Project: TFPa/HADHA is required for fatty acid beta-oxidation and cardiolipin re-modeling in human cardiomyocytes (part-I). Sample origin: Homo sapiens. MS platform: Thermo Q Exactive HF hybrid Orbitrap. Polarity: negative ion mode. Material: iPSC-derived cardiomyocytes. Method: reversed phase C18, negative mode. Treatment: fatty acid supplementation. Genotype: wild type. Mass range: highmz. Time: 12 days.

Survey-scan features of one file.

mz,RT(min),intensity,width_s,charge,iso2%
1759.3897,7.23,3.6e4,3,1,28
1750.3448,7.23,3.3e4,4,-,-
1742.3741,7.23,3.0e4,4,1,-
1840.3969,7.23,3.0e4,3,-,-
1628.3789,7.23,2.5e4,3,-,-
1543.2932,7.23,2.4e4,4,1,-
1713.3698,7.23,2.4e4,4,-,-
1824.3718,7.23,2.2e4,4,1,60
1792.3950,7.23,1.9e4,4,1,-
1694.3888,7.23,1.8e4,3,-,-
1712.3872,7.24,2.1e4,3,-,-
1778.3701,7.24,1.9e4,4,1,71
1749.3476,7.24,4.2e4,4,-,-
1747.3690,7.24,3.6e4,4,-,-
1751.3432,7.24,2.2e4,4,1,-
1855.3881,7.24,2.1e4,4,-,-
1724.3150,7.24,2.1e4,4,-,-
1744.3911,7.24,1.9e4,4,-,-
1795.3746,7.24,1.8e4,4,-,-
1712.3818,7.25,2.2e4,4,-,-
1365.8999,7.45,1.8e4,4,1,39
1448.2424,7.45,1.7e4,3,-,-
1330.2141,7.47,1.1e5,4,1,73
1294.2380,7.47,6.9e4,3,1,-
1354.2590,7.47,3.5e4,3,1,48
1296.2444,7.47,3.2e4,3,1,-
1304.1987,7.48,5.4e4,3,1,72
1268.2223,7.48,3.5e4,3,1,45
1323.3298,7.48,4.0e4,3,1,56
1321.3305,7.48,2.9e4,3,-,-
1322.3312,7.49,3.5e4,3,-,-
1338.3201,7.50,4.1e4,3,1,-
1311.3015,7.50,2.3e4,4,1,-
1367.9056,7.60,4.6e4,5,1,-
1417.9203,7.64,2.5e4,6,1,-
1394.9244,7.72,3.9e4,10,1,-
1393.9209,7.76,4.4e4,10,-,-
1415.9027,7.76,1.7e4,10,1,-
1419.9377,7.77,1.0e5,6,-,-
1441.9192,7.77,4.1e4,6,-,-
1420.9412,7.78,8.9e4,6,1,-
1442.9227,7.78,3.4e4,6,-,-
1385.3211,7.90,2.7e4,4,-,-
1412.3415,7.91,4.6e4,4,1,-
1386.3223,7.91,4.1e4,3,1,105
1396.3511,7.91,1.8e4,4,-,-
1397.3500,7.92,2.1e4,4,-,-
1433.9567,7.94,2.0e4,5,1,-
1441.9174,7.94,4.3e4,8,-,-
1442.9224,7.95,4.2e4,6,-,-
1369.9209,7.96,1.2e5,5,1,39
1391.9027,7.96,4.4e4,6,1,-
1420.9375,7.98,1.1e5,8,-,-
1517.9490,7.98,1.1e5,6,1,-
1523.9984,7.98,1.9e4,6,-,-
1576.9129,7.99,2.0e4,3,-,-
1525.8919,7.99,2.5e4,4,1,84
1499.9063,8.00,4.3e4,2,1,-
1440.9048,8.00,2.8e4,5,-,-
1478.8737,8.00,1.8e4,4,-,-
1543.9613,8.00,1.7e4,6,1,-
1475.8769,8.00,5.1e4,4,1,-
1480.9037,8.00,2.0e4,5,1,-
1477.8771,8.01,3.3e4,4,-,-
1439.8986,8.02,3.1e4,4,-,-
1582.9373,8.02,2.6e4,4,-,-
1636.8866,8.04,4.3e4,2,1,-
1585.9057,8.04,3.4e4,2,-,-
1535.9302,8.04,2.2e4,5,1,-
1626.9161,8.04,2.2e4,1,-,-
1664.9175,8.04,2.0e4,2,-,-
1689.9350,8.04,1.9e4,3,-,-
1620.9811,8.04,2.0e4,3,-,-
1711.9211,8.04,1.8e4,2,1,-
1597.9348,8.05,6.2e4,5,1,45
1635.9068,8.05,5.1e4,2,-,-
1659.9588,8.05,4.5e4,2,-,-
1501.9928,8.05,4.2e4,4,-,-
1660.9296,8.05,3.9e4,2,-,-
1549.9294,8.05,3.9e4,6,-,-
1611.8805,8.05,2.9e4,2,1,-
1567.8967,8.05,2.5e4,3,-,-
1666.9065,8.05,2.3e4,4,1,-
1556.9361,8.05,1.0e5,7,-,-
1652.9465,8.05,8.0e4,3,1,-
1657.9594,8.05,7.8e4,5,-,-
1571.9475,8.05,7.6e4,4,-,-
1580.9303,8.05,7.6e4,4,1,-
1572.9262,8.05,4.7e4,4,-,-
1604.9376,8.05,4.2e4,3,1,-
1560.8501,8.05,3.6e4,2,1,-
1591.9180,8.05,3.5e4,4,1,-
1719.9190,8.05,2.6e4,2,1,-
1626.8982,8.05,2.5e4,1,1,-
1473.2491,8.05,2.4e4,1,-,-
1609.8569,8.05,2.4e4,3,-,-
1718.8868,8.05,2.2e4,2,-,-
1663.9147,8.05,2.7e4,3,-,-
1691.8836,8.05,2.0e4,3,1,-
1661.9211,8.06,3.6e4,4,-,-
1610.8881,8.06,4.9e4,3,-,-
1559.8499,8.06,3.1e4,4,-,-
1624.9083,8.06,2.9e4,2,-,-
1459.9007,8.07,9.5e4,3,1,45
1593.9226,8.07,9.1e4,4,1,43
1472.1841,8.07,7.7e4,4,1,-
1573.8943,8.07,4.6e4,3,-,-
1472.7922,8.07,4.2e4,3,-,-
1550.9347,8.07,4.1e4,7,-,-
1673.9243,8.07,3.0e4,3,-,-
1615.8987,8.07,2.8e4,1,-,-
1537.8938,8.07,2.7e4,2,1,-
1441.4240,8.07,2.5e4,3,1,-
1628.8977,8.07,2.4e4,1,-,-
1705.9052,8.07,2.3e4,1,-,-
1715.9101,8.07,2.2e4,1,-,-
1422.1569,8.07,1.3e5,4,1,35
1421.7420,8.07,1.0e5,4,1,-
1557.9441,8.07,8.8e4,4,1,-
1658.9603,8.07,8.6e4,2,-,-
1561.9400,8.07,8.5e4,4,1,48
1651.9422,8.07,7.3e4,4,-,-
1509.9215,8.07,7.3e4,5,1,-
1471.7453,8.07,6.3e4,3,1,46
1633.9070,8.07,5.8e4,4,1,-
1643.9399,8.07,5.6e4,4,1,56
1588.9008,8.07,5.3e4,4,1,-
1541.9059,8.07,5.1e4,3,1,-
1586.8679,8.07,4.7e4,5,-,-
1466.4324,8.07,4.4e4,2,-,-
1636.8982,8.07,4.0e4,1,-,-
1421.6828,8.07,3.5e4,3,-,-
1612.8941,8.07,3.4e4,2,-,-
1544.8687,8.07,3.4e4,1,1,-
1524.8857,8.07,3.1e4,3,-,-
1683.9211,8.07,3.0e4,2,-,-
1483.9198,8.07,2.9e4,1,1,-
1665.9040,8.07,2.8e4,4,-,-
1655.9055,8.07,2.8e4,3,1,-
1662.9115,8.07,2.8e4,1,-,-
1601.9203,8.08,1.3e5,2,1,42
1515.9283,8.08,1.1e5,5,1,-
1583.8943,8.08,7.4e4,4,1,-
1676.9215,8.08,3.9e4,3,-,-
1679.9518,8.08,3.3e4,4,-,-
1669.9015,8.08,3.2e4,2,1,-
1533.9243,8.08,3.0e4,3,-,-
1491.4385,8.08,2.5e4,1,-,-
1690.9396,8.08,2.4e4,2,-,-
1726.9410,8.08,2.3e4,3,-,-
1587.8930,8.09,7.5e4,4,-,-
1508.9314,8.09,5.2e4,4,-,-
1675.9223,8.09,4.1e4,2,-,-
1477.9792,8.09,4.0e4,4,-,-
1613.8917,8.09,3.8e4,4,-,-
1623.9096,8.09,3.6e4,2,-,-
1605.9068,8.09,2.9e4,3,-,-
1610.9169,8.09,5.4e4,2,1,-
1631.9102,8.09,2.8e4,4,1,-
1573.9207,8.10,5.7e4,2,-,-
1621.9497,8.10,3.4e4,1,-,-
1379.9898,8.10,3.2e4,1,-,-
1633.9547,8.11,1.3e5,2,-,-
1454.4326,8.11,8.1e4,2,1,-
1635.9576,8.11,6.3e4,1,-,-
1567.9202,8.11,5.6e4,3,-,-
1540.9470,8.11,4.8e4,1,-,-
1564.9019,8.11,5.5e4,2,1,-
1479.4346,8.11,5.3e4,2,-,-
1522.8799,8.11,4.9e4,1,1,-
1463.2340,8.12,1.3e5,2,-,-
1459.4484,8.13,1.1e5,5,-,-
1464.2491,8.13,1.4e5,2,-,-
1476.4219,8.13,1.2e5,2,-,-
1450.7595,8.14,1.2e5,2,-,-
1383.8516,8.14,1.1e5,2,-,-
1419.9232,8.14,1.1e5,1,-,-
1448.2991,8.15,1.4e5,5,-,-
1477.9340,8.15,1.2e5,3,-,-
1518.7345,8.15,1.1e5,3,-,-
1614.9151,8.15,9.8e4,1,-,-
1531.9087,8.17,1.2e5,4,-,-
1464.2484,8.17,1.1e5,2,-,-
1476.4235,8.17,6.5e4,1,1,-
1563.8952,8.18,8.5e4,4,1,85
1620.9313,8.18,1.3e5,3,-,-
1530.9530,8.18,1.3e5,2,-,-
1524.0005,8.18,9.4e4,2,1,-
1419.9226,8.18,7.9e4,2,-,-
1488.9262,8.18,7.3e4,3,-,-
1521.9743,8.18,7.1e4,2,-,-
1382.9541,8.18,8.2e4,2,-,-
1459.9439,8.18,8.3e4,2,2,-
1396.9329,8.19,5.8e4,8,-,-
1610.9079,8.19,9.7e4,2,-,-
1559.9200,8.19,4.8e4,1,-,-
1629.9357,8.20,1.1e5,3,1,-
1567.9225,8.20,1.0e5,3,1,-
1595.9783,8.20,8.5e4,3,-,-
1612.8830,8.20,8.4e4,4,-,-
